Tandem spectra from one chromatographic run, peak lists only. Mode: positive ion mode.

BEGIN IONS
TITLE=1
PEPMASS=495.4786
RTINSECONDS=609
90.976 161
158.966 274
198.219 148
226.950 999
246.859 158
259.077 142
293.174 213
313.274 148
348.171 167
358.652 145
359.161 200
360.157 206
360.191 145
362.927 493
411.243 155
413.264 190
463.776 258
471.793 171
492.370 171
492.542 216
493.139 184
493.364 148
END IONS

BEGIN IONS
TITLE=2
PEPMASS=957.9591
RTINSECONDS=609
197.975 505
309.135 517
346.792 528
377.260 595
412.321 539
480.546 763
481.320 617
481.543 561
490.368 539
496.296 528
522.586 674
522.620 539
538.345 505
659.349 629
701.366 999
725.450 528
762.338 505
796.565 617
819.521 629
953.568 573
953.692 573
954.672 584
END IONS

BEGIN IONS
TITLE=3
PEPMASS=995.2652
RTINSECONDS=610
219.113 47
226.947 53
522.599 999
523.601 448
524.601 130
659.362 72
787.400 50
791.487 51
END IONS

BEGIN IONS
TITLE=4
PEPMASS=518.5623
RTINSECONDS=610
109.101 124
113.134 126
147.073 160
160.029 114
177.053 143
237.846 134
249.066 326
250.071 112
270.316 177
305.129 756
306.135 185
361.192 673
362.190 243
413.260 109
417.255 202
449.400 114
473.316 999
474.324 430
485.292 109
486.305 134
504.318 129
513.150 119
END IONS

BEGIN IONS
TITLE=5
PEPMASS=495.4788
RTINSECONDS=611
157.949 309
158.963 262
209.202 262
226.110 267
226.952 999
232.030 345
238.208 238
242.288 398
269.296 303
270.311 333
283.197 267
371.113 262
387.230 285
413.271 244
414.276 273
438.367 250
481.521 315
488.787 238
490.346 256
492.308 232
493.304 256
493.361 398
END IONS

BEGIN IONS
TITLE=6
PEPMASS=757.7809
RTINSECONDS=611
103.038 98
158.962 178
226.951 98
243.086 98
312.292 117
469.237 153
486.845 104
497.312 299
498.313 167
499.321 161
501.265 999
502.273 309
531.300 119
546.633 130
564.541 115
575.499 236
595.471 140
630.944 136
737.551 113
744.561 113
755.470 251
755.519 144
END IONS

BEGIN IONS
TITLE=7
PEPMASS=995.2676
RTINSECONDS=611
223.054 49
226.952 79
333.080 50
388.860 53
444.902 53
445.259 46
522.390 47
522.504 66
522.597 999
523.600 588
524.602 61
587.248 50
601.403 51
651.863 72
676.332 54
731.387 59
739.477 47
743.774 53
775.551 47
788.432 59
793.496 50
865.470 55
END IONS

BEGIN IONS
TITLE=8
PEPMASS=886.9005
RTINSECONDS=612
114.917 87
123.117 75
129.048 80
158.963 79
225.178 75
226.943 75
241.877 99
370.160 77
413.264 331
414.269 167
455.278 85
493.996 79
494.565 391
495.298 999
495.569 247
496.301 376
522.592 109
714.398 99
747.289 84
819.561 77
882.533 185
884.522 87
END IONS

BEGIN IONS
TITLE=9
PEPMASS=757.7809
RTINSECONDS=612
166.129 91
171.125 93
226.945 119
246.228 108
279.159 99
285.209 112
362.304 110
391.282 212
393.294 91
470.274 104
496.407 151
497.307 830
498.316 91
499.255 134
501.267 999
502.269 188
503.277 153
546.513 112
723.552 93
725.477 104
726.596 114
755.486 313
END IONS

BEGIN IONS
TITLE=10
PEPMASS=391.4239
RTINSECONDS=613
109.102 85
133.100 95
149.021 999
149.045 102
151.090 97
158.955 99
167.034 302
228.997 99
243.991 120
251.056 118
255.893 125
279.166 146
324.991 87
333.126 97
345.159 90
354.754 179
363.369 104
375.129 109
389.100 109
389.173 146
389.299 92
389.358 83
END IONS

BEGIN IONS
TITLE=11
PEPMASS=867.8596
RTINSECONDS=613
204.088 335
207.124 366
219.042 304
311.950 304
393.221 453
430.909 403
441.292 571
449.391 323
474.358 745
477.326 397
480.549 999
495.304 347
499.943 341
523.617 360
545.305 304
561.299 434
636.457 298
705.486 391
864.518 354
865.362 465
865.545 887
865.634 590
END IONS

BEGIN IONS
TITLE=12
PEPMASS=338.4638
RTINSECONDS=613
95.085 170
97.082 163
100.073 147
110.103 218
114.091 266
128.114 224
149.126 218
153.122 157
156.138 256
170.148 198
179.188 160
192.176 160
219.210 150
221.150 144
241.241 166
268.264 166
269.700 150
279.272 163
297.295 160
303.307 275
321.316 999
322.314 170
END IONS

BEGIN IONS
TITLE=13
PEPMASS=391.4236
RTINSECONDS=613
113.130 154
118.153 163
149.021 999
150.029 195
156.810 171
158.963 175
164.106 207
167.031 325
168.039 232
222.082 272
267.271 199
277.039 150
279.162 138
280.168 154
322.964 167
341.858 211
369.053 195
376.220 183
376.312 167
388.988 146
389.170 179
389.248 329
END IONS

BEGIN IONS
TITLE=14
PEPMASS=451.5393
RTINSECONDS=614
124.047 526
160.973 749
167.194 539
181.153 526
210.112 618
251.097 644
346.964 473
381.288 657
391.283 486
410.988 736
413.271 999
413.328 670
414.257 460
449.192 394
449.283 802
449.327 618
449.369 460
END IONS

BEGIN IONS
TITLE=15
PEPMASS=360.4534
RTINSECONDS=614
90.970 251
135.077 245
150.978 284
158.962 561
184.895 258
209.018 322
226.950 999
232.979 335
267.271 271
305.215 341
358.198 245
358.230 161
358.262 258
END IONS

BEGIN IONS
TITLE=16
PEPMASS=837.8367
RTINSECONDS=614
158.964 316
226.950 999
362.273 222
362.913 275
363.211 514
364.226 234
413.257 403
451.372 255
484.313 226
497.306 600
498.300 387
566.891 469
581.294 760
582.293 275
675.378 251
702.857 296
751.000 226
773.483 238
833.535 580
834.540 592
835.418 243
835.553 481
END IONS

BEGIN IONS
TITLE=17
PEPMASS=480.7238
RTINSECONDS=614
135.003 573
158.116 655
187.057 639
219.142 721
225.037 639
256.262 852
313.286 770
327.186 737
345.909 721
357.209 999
364.029 623
381.747 753
411.302 590
413.250 672
441.288 705
441.328 786
460.389 606
478.317 786
478.368 639
478.407 737
478.438 655
479.147 590
END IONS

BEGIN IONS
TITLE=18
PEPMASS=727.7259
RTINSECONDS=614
161.094 59
191.079 62
226.948 167
252.872 52
280.161 50
299.193 55
385.183 68
388.243 58
391.278 999
392.281 290
392.335 75
393.283 102
429.141 79
432.295 70
467.219 58
472.191 52
477.307 93
480.551 55
619.296 70
658.346 52
685.433 125
726.197 60
END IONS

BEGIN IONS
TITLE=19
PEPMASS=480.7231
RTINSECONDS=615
116.105 714
199.107 825
217.105 698
256.297 587
284.298 603
313.272 651
317.115 618
345.903 634
347.895 634
356.216 730
360.321 651
394.968 603
395.233 698
421.207 698
441.289 666
445.396 571
451.353 634
453.113 777
463.476 746
477.283 888
477.768 618
478.323 999
END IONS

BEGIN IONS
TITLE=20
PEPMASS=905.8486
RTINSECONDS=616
158.967 117
226.948 258
286.150 85
362.929 92
363.209 136
391.283 81
428.292 79
497.305 92
581.296 152
585.301 97
627.099 88
664.219 92
833.529 124
834.532 102
837.532 999
837.635 86
838.534 429
839.541 99
840.521 83
859.518 94
860.519 159
903.540 122
END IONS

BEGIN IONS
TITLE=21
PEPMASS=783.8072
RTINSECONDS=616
168.044 341
226.956 552
301.088 596
314.277 285
373.116 440
387.116 292
387.300 285
388.847 323
391.279 341
413.261 583
414.253 285
431.192 323
451.374 391
458.205 533
469.320 292
498.324 323
516.913 316
583.322 323
643.472 335
681.423 366
765.518 999
766.512 366
END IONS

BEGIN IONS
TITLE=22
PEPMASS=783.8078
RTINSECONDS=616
196.059 475
226.948 917
239.237 606
294.947 475
301.086 745
301.137 491
360.099 631
373.110 999
377.265 532
385.189 721
414.274 475
439.195 516
461.367 549
497.300 852
497.343 729
498.314 598
499.329 581
669.403 581
681.435 794
765.520 778
781.499 639
781.538 524
END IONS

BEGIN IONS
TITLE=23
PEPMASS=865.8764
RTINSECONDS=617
188.104 441
207.098 450
226.947 639
282.286 441
319.000 423
391.249 549
393.215 828
418.240 486
452.386 675
458.777 540
461.359 441
494.583 450
497.301 792
515.761 486
523.605 450
545.310 567
609.321 639
610.341 441
779.496 999
805.516 495
860.844 603
863.522 567
END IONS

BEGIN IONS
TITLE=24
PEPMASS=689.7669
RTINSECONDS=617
111.114 373
121.100 373
149.057 420
158.966 579
274.208 448
295.163 355
301.997 411
311.079 392
345.136 373
352.318 429
355.087 439
363.274 383
420.873 355
430.247 401
470.835 401
473.346 401
519.409 401
566.900 392
620.386 373
645.352 355
686.447 513
687.480 999
END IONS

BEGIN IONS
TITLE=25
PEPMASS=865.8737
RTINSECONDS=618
97.066 212
158.968 187
215.120 194
226.951 227
237.932 201
315.030 209
317.107 165
320.864 187
387.132 161
391.242 161
497.304 296
537.283 187
557.889 172
599.071 212
600.285 212
608.399 190
727.533 165
779.497 183
783.519 187
819.504 212
863.493 201
863.582 999
END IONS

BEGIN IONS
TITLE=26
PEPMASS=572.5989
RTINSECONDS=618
107.049 365
144.093 357
193.129 373
215.129 389
220.139 658
243.088 341
248.132 373
263.997 341
280.198 341
288.128 626
317.176 579
338.150 389
357.157 357
400.242 603
403.265 357
460.264 484
461.279 365
565.888 349
569.310 999
569.410 357
570.312 833
570.458 373
END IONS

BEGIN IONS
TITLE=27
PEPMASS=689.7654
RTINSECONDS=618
135.005 365
174.080 443
200.953 374
212.102 556
217.111 365
226.953 999
246.984 374
317.166 374
353.257 443
392.281 391
433.262 452
494.580 408
504.318 382
529.307 478
556.863 469
607.050 408
618.457 365
623.405 425
655.915 382
668.505 408
676.870 382
687.400 478
END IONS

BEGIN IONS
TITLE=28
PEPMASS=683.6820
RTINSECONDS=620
124.935 485
125.105 447
199.102 580
206.043 542
207.103 409
226.949 999
232.133 400
287.147 533
344.124 457
376.232 409
383.300 438
393.230 447
522.429 409
583.386 457
603.202 428
613.339 523
614.350 657
616.502 466
617.422 447
650.863 495
651.417 523
681.412 761
END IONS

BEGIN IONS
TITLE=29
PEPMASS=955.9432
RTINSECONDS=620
50.992 656
135.079 441
164.111 451
265.945 460
299.066 519
365.195 509
370.997 539
455.353 500
494.557 666
522.601 999
523.612 647
537.636 490
586.301 803
659.362 578
662.400 470
688.549 568
702.365 539
703.842 480
709.369 441
858.854 558
892.495 470
953.667 470
END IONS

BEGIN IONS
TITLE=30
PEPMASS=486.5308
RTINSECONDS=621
158.960 558
164.022 467
226.954 999
313.272 623
318.130 649
319.135 584
350.941 506
351.191 700
361.796 532
373.877 454
374.235 506
413.193 610
453.791 493
471.802 467
484.370 506
END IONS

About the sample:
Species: Cyanobacteria
MS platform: maXis
Preparation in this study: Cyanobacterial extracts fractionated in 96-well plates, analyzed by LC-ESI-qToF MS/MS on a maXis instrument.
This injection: method: LC-ESI-qToF MS/MS, maXis
Dataset: Cyanobacteria
